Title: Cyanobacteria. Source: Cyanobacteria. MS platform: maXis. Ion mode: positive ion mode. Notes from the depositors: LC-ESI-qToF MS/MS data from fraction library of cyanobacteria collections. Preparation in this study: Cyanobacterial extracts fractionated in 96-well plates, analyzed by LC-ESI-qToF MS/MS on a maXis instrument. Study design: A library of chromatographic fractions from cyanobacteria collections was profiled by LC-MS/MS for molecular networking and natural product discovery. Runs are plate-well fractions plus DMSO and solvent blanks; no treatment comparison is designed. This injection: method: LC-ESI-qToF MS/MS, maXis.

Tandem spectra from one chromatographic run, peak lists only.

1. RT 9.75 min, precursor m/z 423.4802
msms = [(95.088, 0.64), (121.092, 0.52), (135.116, 0.72), (166.164, 0.67), (179.140, 0.81), (189.133, 0.61), (189.169, 0.60), (205.196, 0.56), (217.217, 0.51), (227.257, 0.52), (236.071, 0.65), (288.919, 0.53), (310.268, 0.52), (311.277, 0.75), (329.288, 0.82), (339.140, 0.66), (348.321, 1.00), (351.319, 0.56), (385.272, 0.55), (408.362, 0.51), (421.179, 0.51), (421.242, 0.51)]

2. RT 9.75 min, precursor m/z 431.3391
msms = [(110.101, 0.38), (158.965, 0.77), (160.114, 0.42), (181.092, 0.40), (196.096, 0.46), (216.100, 0.48), (226.948, 1.00), (228.957, 0.38), (255.075, 0.54), (311.300, 0.26), (364.135, 0.41), (365.283, 0.40), (371.260, 0.41), (390.261, 0.35), (399.317, 0.39), (406.296, 0.39), (427.346, 0.35), (428.347, 0.33), (429.182, 0.48), (429.228, 0.36), (429.316, 0.73)]

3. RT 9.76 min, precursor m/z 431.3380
msms = [(141.128, 0.20), (150.130, 0.17), (151.079, 0.17), (158.960, 0.20), (164.986, 0.18), (177.133, 0.18), (179.108, 0.17), (188.149, 0.19), (195.139, 0.18), (205.163, 0.19), (226.952, 1.00), (227.080, 0.18), (227.959, 0.27), (265.179, 0.18), (311.306, 0.23), (340.185, 0.17), (364.150, 0.17), (402.260, 0.20), (413.441, 0.19), (429.255, 0.23), (429.311, 0.81), (429.377, 0.17)]

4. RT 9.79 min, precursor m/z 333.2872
msms = [(125.129, 0.62), (129.991, 0.57), (139.030, 0.89), (188.087, 0.57), (197.129, 0.85), (252.091, 0.58), (268.898, 0.66), (275.201, 0.82), (276.291, 0.60), (288.179, 0.77), (290.138, 0.65), (293.204, 0.68), (293.292, 0.75), (298.705, 0.55), (313.275, 0.75), (317.207, 0.57), (330.163, 0.55), (331.092, 0.91), (331.156, 0.74), (331.171, 0.95), (331.222, 1.00), (331.302, 0.66)]

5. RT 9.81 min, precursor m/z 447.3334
msms = [(107.966, 0.39), (153.155, 0.34), (176.078, 0.34), (193.127, 0.34), (208.144, 0.40), (209.112, 0.37), (226.954, 0.39), (271.078, 0.42), (276.133, 0.35), (367.223, 0.41), (373.281, 0.52), (375.301, 0.36), (379.324, 0.44), (401.242, 0.36), (402.254, 0.38), (410.236, 0.40), (410.307, 0.37), (421.318, 0.36), (430.391, 0.49), (445.244, 0.40), (445.285, 0.52), (445.318, 1.00)]

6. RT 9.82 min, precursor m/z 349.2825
msms = [(97.074, 0.60), (131.158, 0.68), (139.009, 0.53), (142.118, 0.48), (150.101, 0.57), (154.073, 0.58), (164.073, 0.48), (179.919, 0.65), (198.205, 0.61), (226.247, 0.57), (241.172, 0.68), (265.957, 0.53), (307.272, 0.53), (311.296, 0.47), (319.293, 0.56), (330.220, 0.51), (330.846, 0.51), (339.285, 0.82), (346.337, 0.53), (346.726, 0.57), (347.132, 0.48), (347.252, 1.00)]

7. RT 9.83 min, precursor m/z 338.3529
msms = [(129.989, 0.16), (173.076, 0.11), (173.147, 0.17), (182.993, 0.11), (256.263, 1.00), (257.267, 0.34), (258.861, 0.12), (298.334, 0.14), (336.279, 0.13)]

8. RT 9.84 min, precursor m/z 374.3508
msms = [(122.090, 0.26), (195.022, 0.24), (217.940, 0.20), (255.237, 0.25), (262.887, 0.25), (274.096, 0.24), (274.706, 0.26), (305.157, 0.22), (305.183, 0.21), (329.209, 0.22), (331.249, 0.27), (333.162, 0.23), (333.280, 1.00), (344.193, 0.25), (360.133, 0.30), (367.247, 0.21), (372.247, 0.20)]

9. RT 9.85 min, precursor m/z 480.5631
msms = [(95.089, 0.73), (120.091, 0.70), (166.090, 0.71), (177.117, 0.63), (185.138, 0.78), (186.022, 0.62), (188.035, 0.63), (207.094, 0.62), (228.290, 0.58), (237.105, 0.71), (242.295, 0.58), (254.281, 0.60), (277.248, 0.69), (294.099, 0.67), (402.293, 0.66), (407.308, 0.59), (441.285, 0.93), (447.365, 0.67), (463.438, 0.67), (477.201, 0.58), (477.420, 1.00), (478.357, 0.88)]

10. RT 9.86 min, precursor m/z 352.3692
msms = [(125.134, 0.41), (142.113, 0.42), (156.146, 0.49), (160.133, 0.58), (170.158, 0.48), (170.207, 0.33), (184.171, 0.43), (198.185, 0.41), (226.217, 0.35), (226.948, 0.34), (282.279, 0.39), (293.127, 0.36), (306.171, 0.48), (347.326, 0.39), (349.220, 0.41), (350.189, 1.00), (350.278, 0.39)]

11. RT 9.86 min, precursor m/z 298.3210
msms = [(141.159, 0.52), (168.911, 0.64), (185.179, 0.55), (185.900, 0.81), (200.143, 0.69), (207.166, 0.75), (210.158, 0.60), (220.934, 0.69), (227.959, 0.61), (239.150, 0.78), (252.198, 0.66), (257.247, 0.70), (260.987, 0.66), (265.179, 0.58), (278.183, 1.00)]

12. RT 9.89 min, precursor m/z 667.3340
msms = [(374.337, 0.44), (421.237, 0.38), (422.250, 0.35), (465.233, 0.87), (467.231, 0.33), (492.220, 0.38), (503.246, 0.60), (504.249, 0.54), (521.290, 0.34), (522.295, 0.37), (549.288, 0.98), (550.292, 0.75), (551.258, 0.45), (565.284, 0.45), (566.289, 1.00), (567.287, 0.66), (575.269, 0.57), (576.271, 0.57), (593.266, 0.90), (649.300, 0.84), (651.303, 0.34), (665.292, 0.60)]

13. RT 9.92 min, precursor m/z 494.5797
msms = [(109.122, 0.44), (139.068, 0.37), (150.101, 0.35), (160.149, 0.35), (188.999, 0.42), (191.034, 0.36), (195.047, 0.44), (210.120, 0.31), (221.227, 0.31), (226.954, 1.00), (243.259, 0.35), (373.241, 0.39), (409.161, 0.34), (417.236, 0.35), (445.407, 0.31), (455.287, 0.31), (456.381, 0.32), (462.813, 0.33), (475.290, 0.36), (477.399, 0.47), (491.318, 0.42), (492.285, 0.42)]

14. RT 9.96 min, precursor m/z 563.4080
msms = [(122.057, 0.19), (138.046, 0.24), (158.962, 0.32), (159.171, 0.18), (165.129, 0.21), (226.947, 0.28), (230.075, 0.19), (301.258, 0.19), (309.193, 0.18), (332.283, 0.21), (362.918, 0.21), (363.214, 0.25), (405.230, 0.21), (419.327, 0.22), (430.928, 0.24), (503.362, 0.24), (504.380, 0.24), (532.343, 0.18), (561.306, 0.21), (561.346, 0.22), (561.399, 1.00), (561.457, 0.69)]

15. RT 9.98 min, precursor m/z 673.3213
msms = [(95.089, 0.39), (153.064, 0.44), (165.054, 0.56), (214.127, 0.46), (235.141, 0.58), (510.324, 0.44), (519.351, 0.86), (525.368, 0.39), (537.225, 0.83), (561.385, 0.49), (589.370, 0.42), (599.273, 0.83), (600.269, 1.00), (603.284, 0.52), (609.248, 0.51), (625.527, 0.51), (627.255, 0.86), (633.309, 0.51), (635.305, 0.40), (646.273, 0.45), (655.302, 0.57), (656.290, 0.86)]

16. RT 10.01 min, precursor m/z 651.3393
msms = [(460.226, 0.04), (473.232, 0.09), (474.241, 0.05), (485.234, 0.05), (486.215, 0.04), (487.244, 0.04), (499.207, 0.05), (503.242, 0.08), (531.241, 0.05), (549.282, 0.11), (550.287, 0.06), (559.270, 1.00), (560.272, 0.37), (561.278, 0.10), (577.286, 0.04), (578.289, 0.06), (579.298, 0.08), (587.264, 0.22), (588.264, 0.11), (605.274, 0.04), (633.307, 0.31), (634.307, 0.15)]

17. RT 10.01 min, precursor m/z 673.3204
msms = [(226.954, 0.20), (508.199, 0.16), (537.221, 0.26), (540.203, 0.16), (555.239, 0.17), (556.264, 0.18), (560.270, 0.17), (561.271, 0.18), (583.262, 0.28), (584.272, 0.16), (599.261, 1.00), (600.261, 0.92), (601.270, 0.47), (602.275, 0.23), (609.249, 0.18), (610.239, 0.16), (627.258, 0.67), (628.259, 0.20), (629.265, 0.19), (633.306, 0.32), (655.282, 0.42), (656.293, 0.19)]

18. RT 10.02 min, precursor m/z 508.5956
msms = [(133.092, 0.49), (151.968, 0.49), (172.114, 0.57), (178.082, 0.51), (180.135, 0.51), (213.057, 0.61), (253.159, 0.57), (256.307, 0.68), (283.135, 0.62), (300.175, 0.52), (305.152, 0.54), (313.268, 0.92), (439.276, 0.64), (463.310, 1.00), (464.318, 0.52), (466.367, 0.51), (469.328, 0.57), (470.294, 0.59), (471.114, 0.94), (475.509, 0.52), (476.336, 0.54), (493.548, 0.51)]

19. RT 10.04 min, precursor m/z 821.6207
msms = [(161.100, 0.52), (226.954, 0.71), (257.109, 0.53), (265.859, 0.60), (305.162, 0.73), (305.187, 0.54), (306.178, 0.58), (350.999, 0.56), (351.316, 0.51), (355.141, 0.49), (405.230, 0.51), (420.298, 0.60), (461.269, 0.51), (505.339, 0.55), (506.327, 0.54), (530.904, 0.54), (550.345, 0.57), (559.356, 0.51), (601.283, 0.55), (656.320, 0.56), (673.306, 1.00), (774.225, 0.56)]

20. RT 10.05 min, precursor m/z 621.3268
msms = [(433.237, 0.19), (447.219, 0.11), (448.224, 0.10), (459.217, 0.10), (460.227, 0.16), (461.230, 0.28), (462.243, 0.17), (473.227, 0.14), (487.253, 0.16), (488.276, 0.10), (533.260, 0.20), (547.280, 0.18), (548.265, 0.10), (549.302, 0.13), (550.287, 0.14), (561.284, 1.00), (562.289, 0.37), (563.299, 0.14), (593.274, 0.44), (618.575, 0.10), (619.406, 0.16), (619.446, 0.40)]

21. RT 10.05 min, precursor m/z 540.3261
msms = [(147.115, 0.42), (149.132, 0.37), (170.137, 0.39), (177.101, 0.35), (277.003, 0.39), (284.308, 0.47), (301.272, 0.37), (306.081, 0.37), (373.291, 0.38), (410.272, 0.52), (423.252, 0.36), (446.848, 0.42), (469.360, 0.69), (481.395, 0.55), (482.379, 0.42), (504.340, 1.00), (505.323, 0.72), (505.387, 0.57), (506.334, 0.46), (516.011, 0.36), (537.341, 0.36), (538.406, 0.41)]

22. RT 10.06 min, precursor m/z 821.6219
msms = [(205.072, 1.00), (218.111, 0.92), (226.960, 0.87), (271.081, 0.78), (305.177, 0.83), (323.119, 0.85), (325.239, 0.93), (350.243, 0.75), (355.197, 0.73), (362.963, 0.83), (372.903, 0.73), (411.244, 0.73), (416.331, 0.77), (430.909, 0.73), (457.261, 0.73), (488.844, 0.75), (494.319, 0.80), (495.305, 0.95), (510.342, 0.75), (651.350, 0.83), (725.480, 0.82), (819.656, 0.78)]

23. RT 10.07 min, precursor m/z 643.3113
msms = [(135.115, 0.54), (166.089, 0.70), (169.098, 0.62), (173.076, 0.93), (175.113, 0.63), (207.106, 0.86), (232.982, 0.53), (237.120, 0.54), (258.154, 0.51), (268.024, 0.52), (270.993, 0.52), (279.165, 0.61), (294.249, 0.55), (398.312, 0.56), (403.291, 0.57), (442.887, 0.52), (539.238, 0.82), (597.105, 0.67), (620.325, 0.59), (639.400, 1.00), (640.415, 0.79), (641.454, 0.79)]

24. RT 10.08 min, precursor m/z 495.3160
msms = [(152.137, 0.39), (158.961, 0.67), (165.070, 0.45), (199.172, 0.33), (220.065, 0.43), (226.948, 1.00), (241.020, 0.38), (242.279, 0.62), (294.943, 0.41), (348.209, 0.42), (373.052, 0.36), (394.264, 0.43), (414.257, 0.36), (415.312, 0.34), (427.198, 0.34), (443.544, 0.49), (452.174, 0.35), (457.193, 0.44), (463.288, 0.40), (493.320, 0.57), (493.365, 0.50), (493.551, 0.55)]

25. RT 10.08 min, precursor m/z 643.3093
msms = [(119.082, 0.72), (121.107, 0.59), (145.076, 0.57), (171.103, 0.55), (172.119, 0.58), (173.078, 0.95), (174.082, 0.56), (238.040, 0.55), (266.206, 0.55), (283.262, 0.55), (287.142, 0.52), (319.222, 0.83), (413.260, 1.00), (474.098, 0.55), (539.244, 0.60), (576.360, 0.55), (607.411, 0.61), (639.386, 0.64), (640.395, 0.81), (641.327, 0.67), (641.424, 0.95), (641.602, 0.60)]

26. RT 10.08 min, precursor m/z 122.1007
msms = [(92.048, 0.18), (93.051, 0.19), (94.061, 0.19), (103.956, 0.17), (106.063, 0.36), (107.075, 1.00), (108.069, 0.15)]

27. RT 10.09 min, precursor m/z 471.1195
msms = [(116.051, 0.27), (172.118, 0.40), (249.070, 0.54), (286.034, 0.18), (303.101, 0.18), (305.130, 1.00), (361.193, 0.58), (387.272, 0.19), (395.727, 0.17), (413.263, 0.25), (414.261, 0.18), (417.249, 0.89), (422.283, 0.34), (427.293, 0.15), (428.280, 0.17), (441.301, 0.16), (452.365, 0.15), (468.802, 0.18), (469.269, 0.21), (469.301, 0.29), (469.377, 0.18), (469.560, 0.18)]

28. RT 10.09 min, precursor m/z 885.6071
msms = [(157.100, 0.02), (167.891, 0.02), (226.949, 0.03), (301.139, 0.03), (413.214, 0.02), (413.265, 0.39), (414.269, 0.14), (415.275, 0.04), (451.375, 0.02), (455.279, 0.02), (494.299, 0.50), (494.561, 0.05), (495.298, 1.00), (496.304, 0.25), (497.301, 0.04), (498.295, 0.02), (498.905, 0.02), (499.329, 0.02), (500.419, 0.03), (592.485, 0.02), (785.575, 0.02), (883.603, 0.02)]

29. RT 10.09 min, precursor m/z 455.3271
msms = [(109.105, 0.04), (122.075, 0.03), (144.074, 0.03), (159.116, 0.04), (189.018, 0.04), (231.136, 0.04), (245.083, 0.03), (253.894, 0.03), (272.984, 0.04), (317.936, 0.04), (341.286, 0.04), (368.884, 0.04), (374.318, 0.03), (385.141, 0.04), (413.264, 1.00), (414.274, 0.26), (415.269, 0.05), (452.284, 0.04), (452.352, 0.04), (453.207, 0.03), (453.475, 0.03), (453.536, 0.05)]

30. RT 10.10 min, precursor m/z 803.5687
msms = [(171.005, 0.02), (189.017, 0.02), (301.141, 0.11), (302.145, 0.02), (413.268, 1.00), (414.269, 0.24), (415.271, 0.05)]

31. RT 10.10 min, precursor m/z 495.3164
msms = [(108.081, 0.44), (158.960, 0.44), (191.185, 0.40), (203.915, 0.40), (211.102, 0.64), (226.949, 1.00), (227.209, 0.40), (231.130, 0.48), (242.245, 0.42), (245.105, 0.56), (254.284, 0.57), (270.312, 0.45), (293.993, 0.41), (319.240, 0.48), (403.291, 0.42), (405.331, 0.49), (414.269, 0.54), (415.347, 0.42), (455.312, 0.64), (475.286, 0.43), (492.547, 0.53), (492.797, 0.57)]

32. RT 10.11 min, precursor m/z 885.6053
msms = [(158.968, 0.03), (189.011, 0.04), (207.104, 0.03), (226.952, 0.03), (301.142, 0.05), (357.273, 0.03), (413.265, 0.35), (414.273, 0.12), (415.270, 0.03), (416.270, 0.03), (436.932, 0.02), (474.097, 0.03), (492.383, 0.02), (494.297, 0.38), (494.402, 0.03), (494.565, 0.05), (495.300, 1.00), (495.569, 0.04), (496.306, 0.27), (497.305, 0.04), (498.305, 0.03), (513.307, 0.04)]

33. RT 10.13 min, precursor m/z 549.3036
msms = [(166.059, 0.32), (193.092, 0.23), (413.267, 0.56), (414.269, 0.24), (417.298, 0.29), (433.202, 0.23), (434.238, 0.27), (435.251, 0.45), (447.227, 0.36), (448.217, 0.24), (448.255, 0.43), (461.228, 0.48), (476.237, 0.22), (482.249, 0.24), (489.281, 0.22), (516.254, 0.26), (518.262, 0.29), (521.291, 1.00), (522.294, 0.27), (546.412, 0.23), (547.267, 0.70), (547.392, 0.69)]

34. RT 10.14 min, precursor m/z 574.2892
msms = [(130.164, 0.25), (161.130, 0.22), (223.128, 0.22), (226.960, 0.22), (232.124, 0.24), (309.854, 0.22), (312.240, 0.27), (329.230, 0.26), (375.258, 0.22), (378.231, 0.34), (385.692, 0.29), (392.276, 0.25), (458.279, 0.22), (502.317, 1.00), (503.316, 0.32), (504.243, 0.22), (504.314, 0.74), (505.334, 0.37), (538.297, 0.62), (539.303, 0.55), (540.282, 0.42), (541.290, 0.36)]

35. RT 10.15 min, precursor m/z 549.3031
msms = [(166.059, 0.21), (199.052, 0.23), (248.092, 0.20), (282.133, 0.25), (435.248, 0.57), (436.268, 0.23), (447.217, 0.34), (447.260, 0.22), (448.300, 0.40), (461.236, 0.25), (462.235, 0.24), (484.283, 0.36), (485.301, 0.24), (506.263, 0.21), (516.317, 0.24), (520.256, 0.46), (521.290, 1.00), (522.304, 0.27), (547.268, 0.25), (547.394, 0.77), (547.445, 0.96), (547.509, 0.27)]

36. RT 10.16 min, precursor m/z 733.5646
msms = [(150.127, 0.60), (158.968, 0.61), (181.052, 0.60), (189.131, 0.59), (226.960, 0.57), (244.978, 0.55), (280.164, 0.60), (327.194, 0.58), (337.187, 0.63), (337.218, 0.69), (343.216, 0.67), (347.252, 0.55), (362.209, 0.55), (365.176, 0.55), (389.237, 0.55), (441.332, 0.59), (600.962, 0.58), (667.406, 0.71), (698.458, 0.75), (729.477, 0.83), (730.472, 0.69), (731.470, 1.00)]

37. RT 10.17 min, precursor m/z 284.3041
msms = [(104.962, 0.59), (110.097, 0.46), (129.072, 0.65), (148.938, 0.43), (149.135, 0.52), (198.183, 0.40), (199.105, 0.56), (214.209, 0.49), (231.212, 0.44), (239.158, 0.43), (247.234, 0.43), (249.253, 0.54), (251.251, 0.51), (252.167, 0.59), (252.265, 0.49), (260.078, 0.46), (266.288, 1.00), (268.190, 0.67), (268.282, 0.41), (268.992, 0.70), (282.179, 0.41)]

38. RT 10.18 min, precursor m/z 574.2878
msms = [(168.170, 0.26), (216.144, 0.24), (229.084, 0.30), (232.164, 0.28), (233.113, 0.35), (243.172, 0.26), (262.229, 0.27), (279.259, 0.24), (382.309, 0.26), (402.313, 0.33), (421.322, 0.24), (429.352, 0.27), (449.232, 0.34), (502.314, 1.00), (503.320, 0.37), (535.300, 0.26), (538.307, 0.34), (539.294, 0.36), (540.294, 0.50), (565.542, 0.26), (571.423, 0.25), (572.368, 0.33)]

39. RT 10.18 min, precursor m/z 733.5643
msms = [(129.994, 0.53), (153.059, 0.48), (158.964, 0.63), (204.151, 0.63), (226.955, 1.00), (283.249, 0.51), (285.251, 0.53), (311.250, 0.45), (334.198, 0.49), (335.155, 0.44), (447.918, 0.50), (449.337, 0.57), (468.880, 0.50), (482.841, 0.56), (647.437, 0.48), (661.478, 0.46), (668.908, 0.45), (715.144, 0.45), (729.468, 0.62), (731.315, 0.58), (731.509, 0.55), (731.522, 0.59)]

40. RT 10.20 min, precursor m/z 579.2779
msms = [(160.124, 0.20), (229.081, 0.33), (230.081, 0.17), (331.184, 0.24), (372.193, 0.19), (373.287, 0.24), (421.238, 0.21), (425.415, 0.20), (447.925, 0.17), (452.223, 0.24), (502.329, 0.18), (503.250, 1.00), (504.254, 0.41), (505.247, 0.35), (529.026, 0.18), (535.273, 0.51), (536.268, 0.21), (544.317, 0.19), (551.265, 0.20), (576.254, 0.26), (576.387, 0.22), (577.418, 0.34)]

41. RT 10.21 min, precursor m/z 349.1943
msms = [(95.087, 0.74), (99.079, 0.83), (160.137, 0.85), (281.257, 0.67), (306.171, 0.52), (311.246, 0.71), (320.188, 0.65), (331.284, 0.68), (338.225, 0.83), (347.167, 0.64), (347.254, 1.00)]

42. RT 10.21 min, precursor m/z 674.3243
msms = [(235.132, 0.36), (263.159, 0.63), (273.144, 0.51), (275.155, 0.40), (304.266, 0.39), (320.268, 0.37), (331.185, 0.46), (477.320, 0.80), (509.205, 0.39), (541.225, 0.48), (542.222, 0.44), (543.234, 0.46), (599.266, 0.42), (600.263, 0.37), (627.529, 0.43), (642.272, 1.00), (643.286, 0.79), (643.456, 0.38), (644.279, 0.35), (671.379, 0.38), (672.467, 0.55), (672.511, 0.34)]

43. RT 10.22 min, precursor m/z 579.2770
msms = [(158.961, 0.35), (226.950, 0.41), (313.259, 0.36), (323.198, 0.40), (326.266, 0.41), (331.191, 0.65), (359.213, 0.48), (364.268, 0.36), (388.781, 0.39), (422.239, 0.38), (452.216, 0.38), (503.247, 1.00), (505.250, 0.66), (508.265, 0.36), (509.355, 0.40), (535.270, 0.55), (536.271, 0.46), (536.571, 0.83), (537.275, 0.44), (576.377, 0.77), (576.461, 0.47), (577.396, 0.75)]

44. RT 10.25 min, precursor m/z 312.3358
msms = [(107.963, 0.85), (143.032, 0.76), (157.170, 0.91), (158.961, 0.67), (158.998, 0.65), (165.160, 0.80), (228.263, 0.67), (265.056, 0.75), (275.275, 1.00), (293.277, 0.64), (310.307, 0.80)]

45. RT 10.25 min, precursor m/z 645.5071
msms = [(150.130, 0.56), (162.109, 0.61), (215.107, 0.54), (226.950, 0.77), (275.163, 0.62), (331.181, 0.53), (333.202, 1.00), (333.275, 0.96), (348.235, 0.56), (401.300, 0.57), (472.138, 0.56), (515.262, 0.56), (527.326, 0.60), (590.377, 0.54), (600.400, 0.78), (601.948, 0.54), (609.409, 0.53), (610.357, 0.59), (611.426, 0.74), (642.904, 0.64), (643.460, 0.94), (643.520, 0.69)]

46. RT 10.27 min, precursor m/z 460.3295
msms = [(123.086, 0.57), (146.087, 0.49), (176.089, 0.48), (183.100, 0.55), (186.217, 0.69), (187.109, 0.54), (203.123, 0.59), (214.250, 0.49), (242.788, 0.51), (243.949, 0.51), (259.107, 0.52), (317.249, 0.49), (324.329, 0.55), (344.847, 0.48), (391.292, 0.59), (393.209, 0.49), (399.871, 0.57), (417.339, 0.49), (418.164, 0.60), (419.324, 0.51), (457.302, 1.00), (457.359, 0.74)]

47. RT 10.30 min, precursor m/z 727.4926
msms = [(165.017, 0.63), (194.989, 0.89), (206.894, 0.73), (217.136, 0.68), (225.085, 0.82), (240.157, 0.87), (267.110, 0.63), (278.166, 1.00), (282.152, 0.70), (337.209, 0.82), (352.301, 0.66), (405.243, 0.70), (451.182, 0.65), (460.308, 0.69), (475.341, 0.68), (490.343, 0.69), (505.326, 0.68), (505.415, 0.77), (569.397, 0.70), (645.469, 0.76), (686.447, 0.66), (723.459, 0.75)]

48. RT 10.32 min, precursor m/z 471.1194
msms = [(120.089, 0.34), (129.986, 0.33), (172.114, 1.00), (173.082, 0.26), (185.125, 0.26), (197.978, 0.27), (212.239, 0.32), (219.140, 0.28), (226.948, 0.29), (230.094, 0.25), (261.231, 0.37), (337.136, 0.25), (338.152, 0.33), (393.353, 0.31), (428.289, 0.49), (454.419, 0.28), (468.305, 0.50), (468.475, 0.25), (468.785, 0.34), (469.258, 0.65), (469.298, 0.38), (469.386, 0.80)]

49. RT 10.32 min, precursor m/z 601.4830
msms = [(156.102, 0.46), (173.131, 0.47), (177.085, 0.64), (189.161, 0.54), (219.096, 0.47), (252.938, 0.47), (264.221, 0.47), (269.195, 0.57), (294.259, 0.63), (304.163, 0.49), (305.183, 0.46), (348.324, 0.49), (452.349, 0.46), (462.094, 0.47), (463.888, 0.48), (531.406, 0.99), (557.380, 0.48), (557.429, 0.58), (570.359, 0.49), (598.385, 0.52), (598.891, 0.47), (599.434, 1.00)]

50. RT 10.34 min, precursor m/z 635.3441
msms = [(362.925, 0.04), (430.911, 0.08), (447.218, 0.08), (459.219, 0.10), (460.225, 0.11), (461.234, 0.16), (462.238, 0.13), (473.232, 0.05), (487.249, 0.08), (519.249, 0.04), (533.255, 0.18), (534.255, 0.08), (535.269, 0.07), (536.280, 0.04), (561.287, 1.00), (562.291, 0.50), (563.302, 0.58), (564.305, 0.19), (565.304, 0.06), (589.279, 0.07), (607.295, 0.11), (608.294, 0.08)]

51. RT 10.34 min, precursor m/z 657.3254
msms = [(173.108, 0.28), (283.286, 0.25), (342.288, 0.26), (418.832, 0.25), (449.114, 0.28), (469.208, 0.45), (470.205, 0.41), (477.314, 0.59), (484.228, 0.27), (539.241, 1.00), (540.241, 0.46), (541.248, 0.33), (555.232, 0.26), (569.358, 0.29), (585.287, 0.79), (586.287, 0.89), (587.283, 0.40), (589.491, 0.37), (611.275, 0.33), (620.409, 0.26), (655.444, 0.26), (655.508, 0.33)]

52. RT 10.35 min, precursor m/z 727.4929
msms = [(115.055, 0.13), (135.004, 0.09), (163.126, 0.09), (197.112, 0.09), (249.137, 0.10), (319.212, 0.09), (335.108, 0.11), (362.266, 0.12), (381.268, 0.10), (385.213, 0.09), (489.319, 0.24), (490.325, 0.09), (491.311, 0.09), (499.267, 0.10), (533.325, 0.10), (581.263, 0.09), (657.304, 1.00), (658.308, 0.57), (659.303, 0.15), (679.288, 0.19), (697.283, 0.17), (723.565, 0.11)]

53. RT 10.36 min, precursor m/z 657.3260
msms = [(226.963, 0.28), (407.267, 0.33), (539.237, 1.00), (540.235, 0.36), (541.217, 0.30), (541.251, 0.31), (585.286, 0.97), (654.434, 0.23), (655.453, 0.40), (655.504, 0.24)]

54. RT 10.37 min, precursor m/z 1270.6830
msms = [(522.841, 0.01), (634.312, 0.06), (634.794, 0.02), (635.324, 1.00), (636.327, 0.46), (637.328, 0.13), (637.462, 0.03), (638.333, 0.03), (638.473, 0.02), (639.428, 0.01), (639.468, 0.01), (657.306, 0.04), (658.308, 0.03), (659.309, 0.01), (675.283, 0.01)]

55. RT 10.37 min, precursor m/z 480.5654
msms = [(158.996, 0.69), (226.251, 0.53), (226.945, 0.57), (259.204, 0.58), (299.156, 0.71), (308.191, 0.64), (313.290, 0.56), (339.247, 0.56), (343.275, 0.61), (344.219, 0.71), (345.235, 0.57), (353.277, 0.99), (371.342, 0.56), (381.361, 0.78), (411.212, 0.65), (414.373, 0.64), (416.193, 0.62), (437.287, 0.54), (441.305, 1.00), (442.310, 0.56), (477.219, 0.54), (477.363, 0.64)]

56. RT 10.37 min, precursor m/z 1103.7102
msms = [(158.963, 0.03), (194.096, 0.02), (226.958, 0.03), (233.119, 0.02), (234.168, 0.03), (268.944, 0.02), (396.905, 0.02), (430.902, 0.02), (469.247, 0.02), (471.111, 0.02), (498.837, 0.02), (498.889, 0.02), (552.340, 0.02), (635.324, 0.03), (637.298, 0.02), (637.468, 0.02), (657.305, 1.00), (658.305, 0.48), (659.314, 0.11), (660.311, 0.08), (661.325, 0.02), (747.536, 0.02)]

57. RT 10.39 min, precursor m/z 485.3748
msms = [(108.900, 0.36), (124.094, 0.49), (133.083, 0.43), (185.079, 0.44), (193.113, 0.34), (199.212, 0.34), (232.135, 0.34), (263.238, 0.54), (266.106, 0.46), (352.910, 0.59), (420.408, 0.39), (427.132, 0.42), (442.361, 0.60), (452.475, 0.39), (474.276, 0.34), (481.552, 0.42), (482.270, 0.50), (482.436, 0.44), (482.558, 1.00), (483.352, 0.40), (483.398, 0.44), (483.539, 0.50)]

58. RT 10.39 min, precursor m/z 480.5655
msms = [(107.089, 0.98), (153.059, 0.79), (165.127, 0.68), (185.886, 0.70), (227.131, 0.71), (227.959, 1.00), (256.304, 0.79), (284.281, 0.73), (289.209, 0.84), (343.120, 0.88), (358.282, 0.77), (394.972, 0.71), (421.412, 0.64), (435.358, 0.68), (440.286, 0.77), (441.303, 0.71), (445.474, 0.70), (465.333, 0.73), (477.225, 0.77), (477.314, 0.68), (477.355, 0.84), (478.274, 0.70)]

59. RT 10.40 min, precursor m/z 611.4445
msms = [(106.992, 0.16), (133.104, 0.16), (150.126, 0.35), (200.949, 0.26), (250.187, 0.15), (293.219, 0.15), (323.205, 0.15), (357.207, 0.15), (425.321, 0.15), (442.347, 0.19), (476.225, 0.18), (521.280, 0.17), (549.280, 0.15), (550.303, 0.33), (565.357, 0.20), (577.268, 0.48), (579.298, 0.20), (581.338, 0.15), (596.172, 0.16), (608.471, 0.29), (609.303, 1.00), (609.411, 0.33)]

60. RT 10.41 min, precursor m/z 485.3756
msms = [(159.098, 0.38), (171.119, 0.46), (229.123, 0.36), (279.810, 0.39), (283.198, 0.38), (293.996, 0.44), (332.204, 0.39), (366.347, 0.43), (389.189, 0.39), (409.349, 0.39), (422.277, 0.37), (425.337, 0.56), (439.397, 0.46), (441.298, 0.51), (443.347, 0.40), (451.308, 0.38), (454.517, 0.42), (482.270, 0.60), (482.556, 0.77), (483.260, 0.87), (483.355, 0.52), (483.369, 1.00)]
